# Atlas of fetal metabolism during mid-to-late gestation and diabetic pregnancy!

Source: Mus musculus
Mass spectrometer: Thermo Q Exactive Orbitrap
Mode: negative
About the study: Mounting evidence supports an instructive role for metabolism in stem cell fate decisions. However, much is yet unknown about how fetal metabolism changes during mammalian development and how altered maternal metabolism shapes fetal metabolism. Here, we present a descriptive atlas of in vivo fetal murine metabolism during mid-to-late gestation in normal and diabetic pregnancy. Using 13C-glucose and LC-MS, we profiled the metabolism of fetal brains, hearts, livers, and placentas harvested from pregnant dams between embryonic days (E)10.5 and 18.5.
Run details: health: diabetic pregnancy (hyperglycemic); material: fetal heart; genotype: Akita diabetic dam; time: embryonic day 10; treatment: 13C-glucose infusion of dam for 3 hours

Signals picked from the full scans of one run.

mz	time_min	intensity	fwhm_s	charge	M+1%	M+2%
88.9910	10.43	4.4e4	17	-	-	-
222.9466	10.43	3.9e4	13	-	-	-
216.9381	10.43	3.9e4	13	-	-	-
211.9707	10.43	3.8e4	13	-	-	-
154.0245	10.43	3.7e4	17	-	-	-
88.9830	10.43	3.6e4	17	-	-	-
667.0637	10.43	3.6e4	21	-	-	-
126.9427	10.43	3.5e4	13	-	-	-
312.9632	10.43	3.4e4	13	-	-	-
444.9037	10.43	3.4e4	13	-	-	-
138.9863	10.43	3.4e4	24	-	-	-
222.9343	10.43	3.2e4	13	-	-	-
212.9684	10.43	3.1e4	13	-	-	-
747.0671	10.43	2.9e4	21	-	-	-
278.0312	10.43	2.7e4	13	-	-	-
556.1443	10.43	2.4e4	13	-	-	-
148.9660	10.43	2.3e4	13	-	-	-
328.9058	10.43	2.0e4	17	-	-	-
272.9358	10.43	2.0e4	13	-	-	-
131.9973	10.43	1.9e4	17	-	-	-
182.9425	10.43	1.6e4	21	-	-	-
197.9568	10.43	1.2e4	34	-	-	-
113.0595	10.43	1.1e4	31	-	-	-
169.9841	10.48	2.6e5	13	-	-	-
270.9388	10.48	2.6e5	17	-	-	-
287.9529	10.48	2.5e5	17	-	-	-
366.9262	10.48	2.1e5	17	1	17	-
298.9163	10.48	1.4e5	17	-	-	-
290.9468	10.48	1.2e5	17	-	-	-
289.9486	10.48	1.1e5	17	-	-	-
348.9158	10.48	8.6e4	17	-	-	-
269.9423	10.48	8.0e4	17	-	-	-
256.9701	10.48	7.9e4	13	-	-	-
202.9406	10.48	7.1e4	17	-	-	-
178.9823	10.48	6.3e4	17	-	-	-
320.9135	10.48	4.7e4	13	-	-	-
148.9536	10.48	4.1e4	13	-	-	-
314.9458	10.48	3.4e4	13	-	-	-
246.0615	10.48	3.4e4	14	-	-	-
392.9230	10.48	3.3e4	13	-	-	-
328.8955	10.48	3.3e4	17	-	-	-
347.9195	10.48	2.9e4	13	-	-	-
271.9382	10.48	2.7e4	13	-	-	-
150.9872	10.48	2.2e4	17	-	-	-
286.9239	10.48	2.1e4	17	-	-	-
298.9627	10.48	1.9e4	17	-	-	-
293.5336	10.48	1.7e4	17	-	-	-
246.9310	10.48	1.5e4	17	-	-	-
261.1493	10.48	1.4e4	351	-	-	-
183.1016	10.48	1.1e4	132	-	-	-
182.9907	10.54	1.2e5	165	-	-	-
829.0619	10.54	6.9e4	11	-	-	-
261.0724	10.54	5.6e4	20	-	-	-
94.9917	10.54	5.6e4	79	-	-	-
314.8964	10.54	4.8e4	14	-	-	-
224.9106	10.54	4.4e4	21	-	-	-
230.9189	10.54	3.6e4	17	-	-	-
198.0036	10.54	3.2e4	31	-	-	-
306.9012	10.54	3.2e4	14	-	-	-
554.1222	10.54	3.0e4	14	-	-	-
203.0552	10.54	2.9e4	38	-	-	-
313.9491	10.54	1.8e4	13	-	-	-
381.2025	10.54	1.7e4	358	-	-	-
246.8837	10.54	1.7e4	14	-	-	-
131.0701	10.54	1.5e4	361	-	-	-
118.9029	10.54	1.3e4	334	-	-	-
88.0027	10.54	1.3e4	327	-	-	-
99.0075	10.54	1.1e4	105	-	-	-
194.9356	10.60	2.7e5	28	-	-	-
298.9533	10.60	1.9e5	14	-	-	-
267.9522	10.60	1.2e5	14	-	-	-
807.0789	10.60	7.7e4	14	-	-	-
328.8858	10.60	6.8e4	14	-	-	-
194.9393	10.60	5.7e4	14	-	-	-
186.9547	10.60	5.1e4	17	-	-	-
176.9256	10.60	5.0e4	14	-	-	-
306.8917	10.60	4.5e4	14	-	-	-
184.9880	10.60	3.9e4	66	-	-	-
247.0566	10.60	3.6e4	31	-	-	-
322.8693	10.60	3.5e4	14	-	-	-
230.9047	10.60	1.8e4	67	-	-	-
103.0136	10.60	1.6e4	351	-	-	-
269.2119	10.60	1.5e4	351	-	-	-
296.2590	10.60	1.5e4	21	-	-	-
128.0705	10.60	1.4e4	55	-	-	-
236.1732	10.60	1.3e4	327	-	-	-
132.9660	10.60	1.3e4	345	-	-	-
146.9863	10.60	1.3e4	331	-	-	-
195.9260	10.66	2.9e5	14	-	-	-
96.9485	10.66	1.7e5	14	-	-	-
232.8828	10.66	1.6e5	17	-	-	-
236.9374	10.66	1.4e5	14	-	-	-
176.9159	10.66	1.3e5	14	-	-	-
314.8639	10.66	1.3e5	14	-	-	-
330.8413	10.66	1.2e5	14	-	-	-
218.9044	10.66	1.2e5	17	-	-	-
96.9697	10.66	1.2e5	21	-	-	-
98.9630	10.66	1.2e5	17	-	-	-
254.8939	10.66	1.1e5	14	-	-	-
406.0144	10.66	9.8e4	17	-	-	-
